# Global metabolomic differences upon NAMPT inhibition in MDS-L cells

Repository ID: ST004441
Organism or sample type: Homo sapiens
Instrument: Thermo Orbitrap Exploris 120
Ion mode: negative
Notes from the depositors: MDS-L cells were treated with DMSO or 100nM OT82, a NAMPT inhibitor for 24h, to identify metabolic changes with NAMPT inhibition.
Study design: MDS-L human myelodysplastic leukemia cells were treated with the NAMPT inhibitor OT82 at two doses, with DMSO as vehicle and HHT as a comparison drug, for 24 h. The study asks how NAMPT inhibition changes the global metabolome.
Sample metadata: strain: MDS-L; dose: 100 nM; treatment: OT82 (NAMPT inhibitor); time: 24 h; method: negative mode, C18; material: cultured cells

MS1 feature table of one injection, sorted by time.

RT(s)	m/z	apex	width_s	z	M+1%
174	169.051	4.3e4	10	-	-
174	320.190	4.1e4	4	-	-
174	595.370	3.9e4	3	-	-
174	227.074	3.7e4	11	-	-
174	275.114	3.5e4	11	-	-
174	254.852	3.5e4	2	-	-
174	391.289	3.3e4	2	-	-
174	257.067	2.8e4	3	-	-
174	113.989	5.6e4	3	-	-
174	189.077	4.1e4	2	-	-
174	116.893	3.9e4	5	-	-
174	361.278	3.5e4	5	-	-
174	445.336	3.4e4	3	-	-
174	329.124	3.3e4	5	-	-
174	911.565	3.0e4	2	-	-
174	307.195	2.9e4	3	-	-
175	365.343	1.1e5	6	-	-
175	276.054	2.9e4	6	-	-
175	315.109	2.8e4	7	-	-
175	538.377	2.8e4	5	-	-
175	297.244	4.1e4	3	-	-
175	247.082	3.8e4	11	-	-
175	129.056	2.1e5	41	-	-
175	94.981	1.6e5	79	-	-
175	749.531	3.4e4	10	-	-
175	83.050	3.3e4	8	-	-
175	185.045	5.1e4	4	-	-
175	487.268	4.9e4	14	-	-
175	366.346	4.6e4	5	-	-
175	225.796	3.5e4	3	-	-
175	202.906	3.2e4	4	-	-
175	158.911	2.8e4	5	-	-
176	399.097	4.1e4	2	-	-
176	242.176	3.3e4	3	-	-
176	116.893	3.2e4	6	-	-
176	147.019	4.1e4	8	-	-
176	95.025	3.3e4	3	-	-
176	134.047	3.2e4	2	-	-
176	180.034	1.4e5	9	-	-
176	135.043	3.7e4	26	-	-
176	635.544	3.4e4	2	-	-
176	597.368	3.2e4	5	-	-
176	211.060	3.2e4	2	-	-
176	96.020	3.1e4	5	-	-
176	451.291	3.1e4	2	-	-
176	343.140	2.8e4	4	-	-
177	305.249	3.0e5	2	1	24
177	397.254	3.4e4	4	-	-
177	118.005	2.9e4	2	-	-
177	515.282	2.8e4	10	-	-
177	331.264	3.5e5	2	1	22
177	240.081	4.3e4	12	-	-
177	705.571	3.2e4	5	-	-
177	121.039	3.1e4	4	-	-
177	243.917	2.8e4	2	-	-
177	112.999	3.9e4	3	-	-
177	128.933	3.8e4	17	-	-
177	119.035	3.4e4	4	-	-
178	95.952	4.4e4	20	-	-
178	171.030	3.9e4	9	-	-
178	317.161	3.8e4	1	-	-
178	155.035	3.6e4	6	-	-
178	73.030	3.2e4	3	-	-
178	597.529	1.1e5	2	1	60
178	234.820	3.1e4	3	-	-
178	110.976	9.4e4	31	-	-
178	381.231	4.5e4	18	-	-
178	349.236	4.4e4	3	-	-
178	536.406	4.4e4	3	-	-
178	215.129	3.4e4	4	-	-
178	115.950	3.0e4	4	-	-
178	119.976	2.8e4	2	-	-
178	571.326	3.8e4	14	-	-
178	113.024	3.0e4	7	-	-
178	512.290	2.9e4	6	-	-
179	143.991	2.0e5	72	-	-
179	171.831	6.2e4	4	-	-
179	168.034	4.4e4	19	-	-
179	269.212	3.9e4	13	-	-
179	254.852	3.7e4	4	-	-
179	231.124	3.3e4	2	-	-
179	451.291	3.2e4	5	-	-
179	146.966	1.9e5	49	-	-
179	116.911	4.0e4	5	-	-
179	202.906	3.9e4	2	-	-
179	213.113	3.2e4	2	-	-
179	764.523	4.4e4	6	-	-
179	321.211	4.0e4	21	-	-
179	392.284	3.9e4	2	-	-
179	369.268	3.9e4	14	-	-
179	720.497	3.7e4	9	-	-
179	864.569	3.4e4	6	-	-
179	143.108	3.1e4	5	-	-
179	257.176	3.1e4	8	-	-
179	422.328	4.3e4	2	-	-
179	641.591	4.1e4	5	-	-
179	185.045	3.6e4	4	-	-
179	172.958	3.4e4	8	-	-
179	473.283	3.3e4	6	-	-
179	202.970	3.1e4	5	-	-
179	398.230	2.9e4	4	-	-
180	210.044	3.7e4	11	-	-
180	738.508	3.5e4	6	-	-
180	237.099	3.4e4	10	-	-
180	146.962	5.9e4	4	-	-
180	99.045	4.7e4	15	-	-
180	239.093	4.1e4	4	-	-
180	227.056	3.3e4	2	-	-
180	84.009	3.3e4	6	-	-
180	173.118	2.9e4	3	-	-
180	122.024	2.9e4	3	-	-
180	99.926	2.7e5	18	-	-
180	311.296	2.3e5	4	1	28
180	141.924	5.0e4	13	-	-
180	746.513	4.1e4	14	-	-
180	391.289	4.1e4	3	-	-
180	538.377	3.9e4	11	-	-
180	305.023	3.7e4	3	-	-
180	165.056	2.9e4	3	-	-
181	241.996	5.7e4	4	-	-
181	229.145	4.0e4	5	-	-
181	189.077	3.9e4	4	-	-
181	729.264	3.1e4	2	-	-
181	211.134	2.9e4	4	-	-
181	227.074	3.9e4	3	-	-
181	654.461	3.7e4	13	-	-
181	417.211	3.5e4	5	-	-
181	306.201	3.4e4	3	-	-
181	701.539	3.0e4	3	-	-
181	100.926	5.4e4	12	-	-
181	655.456	4.2e4	4	-	-
181	116.906	3.2e4	6	-	-
181	155.002	3.8e5	48	-	-
181	395.293	3.3e4	7	-	-
181	249.153	2.8e4	2	-	-
182	337.311	1.0e5	3	-	-
182	117.019	3.6e4	14	-	-
182	129.976	3.3e4	9	-	-
182	183.066	3.0e4	3	-	-
182	570.331	2.7e4	9	-	-
182	818.592	4.0e4	14	-	-
182	705.571	4.0e4	5	-	-
182	422.328	3.2e4	2	-	-
182	299.114	3.1e4	5	-	-
182	82.029	3.0e4	4	-	-
182	83.025	2.5e5	1	-	-
182	180.034	1.3e5	26	-	-
182	366.222	7.4e4	2	-	-
182	351.203	6.8e4	2	-	-
182	760.512	4.4e4	14	-	-
182	257.139	3.7e4	6	-	-
182	239.060	3.1e4	4	-	-
182	156.001	3.1e4	6	-	-
182	247.082	2.9e4	1	-	-
182	596.525	2.8e4	3	-	-
182	393.313	2.8e4	4	-	-
182	272.971	3.7e4	2	-	-
183	249.078	3.9e4	4	-	-
183	121.039	2.8e4	3	-	-
183	174.887	1.5e5	17	-	-
183	513.355	4.0e4	22	-	-
183	513.365	3.1e4	3	-	-
183	596.348	7.3e4	6	1	33
183	680.478	4.8e4	14	-	-
183	207.012	4.1e4	6	-	-
183	68.002	3.5e4	8	-	-
183	211.061	3.2e4	5	-	-
183	207.106	3.1e4	5	-	-
183	397.254	3.1e4	2	-	-
184	367.270	7.7e4	26	-	-
184	353.210	3.8e4	3	-	-
184	266.147	2.8e4	4	-	-
184	533.455	3.3e5	2	1	31
184	729.626	3.0e5	3	1	63
184	313.192	1.9e5	3	1	23
184	569.329	8.2e4	8	-	-
184	313.165	7.6e4	3	-	-
184	704.569	5.3e4	12	-	-
184	319.264	5.2e4	2	-	-
184	122.976	4.9e4	9	-	-
184	130.957	4.0e4	15	-	-
184	276.058	3.9e4	3	-	-
184	468.282	3.7e4	9	-	-
184	511.473	2.6e5	2	1	39
184	395.151	2.4e5	3	1	23
184	323.220	1.8e5	2	1	18
184	495.318	1.3e5	3	-	-
184	301.238	6.3e4	2	-	-
184	355.158	5.2e4	2	-	-
184	789.592	4.6e4	3	-	-
184	654.441	2.9e4	6	-	-
184	759.508	2.9e4	2	-	-
184	99.926	3.5e5	9	-	-
184	340.211	1.2e5	3	-	-
184	807.602	4.8e4	2	-	-
184	229.145	3.3e4	2	-	-
184	95.025	2.9e4	6	-	-
185	315.189	8.6e4	2	-	-
185	203.056	6.2e4	6	-	-
185	470.261	4.2e4	4	-	-
